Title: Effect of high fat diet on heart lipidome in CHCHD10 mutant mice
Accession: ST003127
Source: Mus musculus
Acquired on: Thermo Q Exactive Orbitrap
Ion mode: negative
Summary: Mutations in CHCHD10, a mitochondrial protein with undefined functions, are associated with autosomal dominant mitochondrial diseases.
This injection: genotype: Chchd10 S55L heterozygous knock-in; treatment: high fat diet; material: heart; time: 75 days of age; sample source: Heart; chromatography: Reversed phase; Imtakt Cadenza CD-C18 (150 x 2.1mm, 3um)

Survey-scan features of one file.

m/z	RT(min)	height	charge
485.0697	8.58	6.8e4	1
329.2491	8.58	5.6e4	-
776.1280	8.60	6.0e4	1
494.3263	8.64	2.5e5	1
971.5080	8.66	7.7e4	1
628.3651	8.66	7.6e4	1
466.3314	8.73	2.0e5	1
367.2647	8.73	5.2e4	1
339.2003	8.75	4.9e5	1
466.1670	8.75	3.1e5	1
293.1764	8.75	3.1e5	1
297.1533	8.75	2.5e5	1
231.9319	8.75	2.0e5	-
265.1483	8.75	1.4e5	1
534.1547	8.75	1.3e5	1
363.2104	8.75	1.3e5	-
364.2116	8.75	1.1e5	1
236.1058	8.75	8.3e4	1
470.1614	8.75	7.9e4	1
473.2834	8.75	7.5e4	1
650.9507	8.75	6.3e4	1
484.2140	8.75	5.4e4	1
415.2090	8.75	5.2e4	1
481.3333	8.77	1.5e5	1
427.1640	8.77	1.1e5	1
457.1139	8.77	1.1e5	1
642.3970	8.77	8.6e4	1
455.1134	8.77	8.5e4	-
440.0752	8.77	7.6e4	1
454.1144	8.77	7.5e4	-
634.8826	8.77	7.4e4	1
439.1919	8.77	7.3e4	1
221.1549	8.77	6.2e4	-
451.1155	8.77	6.1e4	-
623.4448	8.77	6.0e4	1
499.3650	8.77	5.7e4	1
456.1150	8.77	5.3e4	-
393.1725	8.77	4.9e4	1
389.2095	8.77	4.9e4	1
602.8929	8.77	4.8e4	1
379.1584	8.79	3.0e5	1
561.3588	8.79	1.8e5	1
515.3531	8.79	1.6e5	1
398.1326	8.79	1.4e5	1
995.1938	8.79	8.9e4	1
658.3914	8.79	6.8e4	1
817.4016	8.79	5.0e4	1
551.3300	8.81	3.1e5	1
299.2596	8.83	1.9e5	1
1012.1846	8.83	6.2e4	1
825.1097	8.93	4.3e5	1
577.3460	8.93	3.3e5	-
587.3749	8.93	2.1e5	1
797.1146	8.93	1.3e5	1
579.3417	8.93	1.2e5	1
971.5079	8.93	6.8e4	-
655.3628	8.93	5.3e4	1
842.0996	8.95	3.2e5	1
541.3691	8.95	1.4e5	1
815.0809	8.95	8.3e4	1
701.3526	8.97	5.2e4	1
325.2754	9.02	1.0e5	1
329.2493	9.12	2.1e5	1
596.3946	9.16	4.7e5	1
664.3824	9.16	6.0e4	1
1030.4666	9.18	5.5e4	1
945.4893	9.20	3.4e5	1
1013.4773	9.20	9.0e4	1
630.3804	9.25	2.4e5	1
603.3613	9.25	7.4e4	-
613.3874	9.27	5.3e4	1
566.2566	9.27	4.9e4	1
533.2924	9.29	5.5e5	1
601.2802	9.29	1.9e5	1
523.2635	9.29	7.6e4	1
669.2679	9.29	6.3e4	1
595.2630	9.29	6.2e4	1
585.2647	9.29	6.1e4	1
618.2718	9.29	6.1e4	1
549.2667	9.29	5.7e4	-
563.2830	9.31	5.3e4	1
1030.4668	9.47	6.8e4	1
945.4899	9.50	3.5e5	1
1013.4777	9.50	8.9e4	1
736.5211	9.58	3.9e5	1
508.3416	9.58	1.5e5	1
949.5239	9.68	1.1e5	1
677.3987	9.75	7.7e4	1
651.3830	9.77	6.6e4	1
945.4899	9.81	3.4e5	1
1013.4777	9.81	8.3e4	1
1030.4667	9.83	5.7e4	1
331.2650	9.85	6.2e4	1
949.5239	9.98	8.2e4	-
604.3653	10.12	1.7e5	1
613.3907	10.12	6.6e4	1
577.3461	10.12	4.9e4	1
630.3809	10.15	3.0e5	1
603.3620	10.15	1.2e5	-
442.1673	10.17	1.2e5	1
510.1547	10.17	1.1e5	1
339.2102	10.17	4.8e4	-
340.2121	10.17	4.8e4	-
355.1590	10.19	1.7e5	1
255.2334	10.19	1.5e5	1
374.1329	10.19	7.5e4	1
1023.2266	10.19	7.0e4	1
433.1138	10.19	6.3e4	1
458.1307	10.33	6.7e4	-
221.1550	10.33	6.1e4	-
818.5575	10.33	4.9e4	1
293.1764	10.35	2.9e5	1
468.1827	10.35	2.7e5	1
231.9319	10.35	2.5e5	-
265.1483	10.35	1.2e5	1
365.2257	10.35	1.2e5	-
429.1797	10.35	1.1e5	1
442.0908	10.35	1.0e5	1
249.9785	10.35	9.9e4	-
472.1771	10.35	9.2e4	1
235.9265	10.35	7.8e4	-
486.2294	10.35	6.2e4	1
378.9191	10.35	5.7e4	-
310.9316	10.35	5.2e4	-
339.2003	10.37	4.8e5	1
381.1744	10.37	2.9e5	1
297.1533	10.37	2.7e5	1
536.1703	10.37	1.3e5	1
366.2268	10.37	1.3e5	1
400.1483	10.37	1.2e5	1
646.4283	10.37	9.5e4	1
634.8826	10.37	9.3e4	1
456.1300	10.37	9.3e4	-
457.1288	10.37	9.1e4	-
473.2835	10.37	9.1e4	1
236.1058	10.37	8.3e4	1
441.2075	10.37	7.4e4	1
453.1311	10.37	7.1e4	1
662.4234	10.37	7.0e4	1
650.9508	10.37	6.7e4	1
242.9438	10.37	6.5e4	-
602.8927	10.37	6.3e4	1
627.4765	10.37	5.4e4	1
248.9609	10.37	5.1e4	-
391.2253	10.37	5.0e4	1
502.1024	10.37	4.9e4	-
459.1295	10.39	1.3e5	1
423.3278	10.39	7.8e4	-
492.3469	10.45	3.3e5	1
947.5055	10.45	1.2e5	1
560.3343	10.45	5.1e4	1
925.5237	10.47	5.1e5	1
865.5051	10.64	8.6e4	1
951.5394	10.83	1.2e5	1
606.3809	10.85	5.3e5	1
579.3617	10.85	1.5e5	1
589.3907	10.85	1.0e5	1
543.3849	10.85	6.9e4	1
632.3966	10.87	5.2e5	1
605.3777	10.87	1.7e5	-
615.4064	10.87	1.3e5	1
569.4005	10.87	7.2e4	1
767.4889	10.91	1.5e5	1
841.5049	11.08	1.4e5	1
911.4631	11.14	5.7e4	2
903.4656	11.18	5.1e4	2
658.4125	11.22	8.3e4	1
624.4262	11.22	7.4e4	1
605.4075	11.22	6.8e4	1
817.5049	11.43	2.4e5	1
1030.4675	11.45	5.0e4	1
945.4900	11.47	2.4e5	1
764.5524	11.47	1.4e5	1
1013.4776	11.47	6.8e4	1
443.2484	11.62	5.7e4	1
743.4889	11.81	7.3e4	1
899.5315	11.83	6.6e4	1
793.5045	11.91	2.7e5	1
867.5204	11.91	1.6e5	1
927.5394	11.91	8.9e4	1
876.4818	11.93	2.2e5	1
944.4695	11.93	9.5e4	1
939.4800	11.93	8.3e4	1
961.4593	11.95	6.7e4	1
604.4631	11.97	1.2e5	1
949.5226	11.97	6.6e4	1
880.5162	12.10	5.2e4	1
905.5217	12.22	1.1e5	1
837.4920	12.26	2.7e5	1
905.4796	12.26	9.3e4	1
846.5889	12.39	7.6e4	1
843.5202	12.43	1.8e5	1
920.4693	12.53	1.5e5	1
915.4794	12.53	1.3e5	1
937.4586	12.53	9.8e4	1
852.4814	12.55	3.2e5	1
988.4567	12.55	5.7e4	1
872.5469	12.59	7.6e4	1
869.5356	12.61	8.3e4	1
293.1764	12.67	2.3e5	1
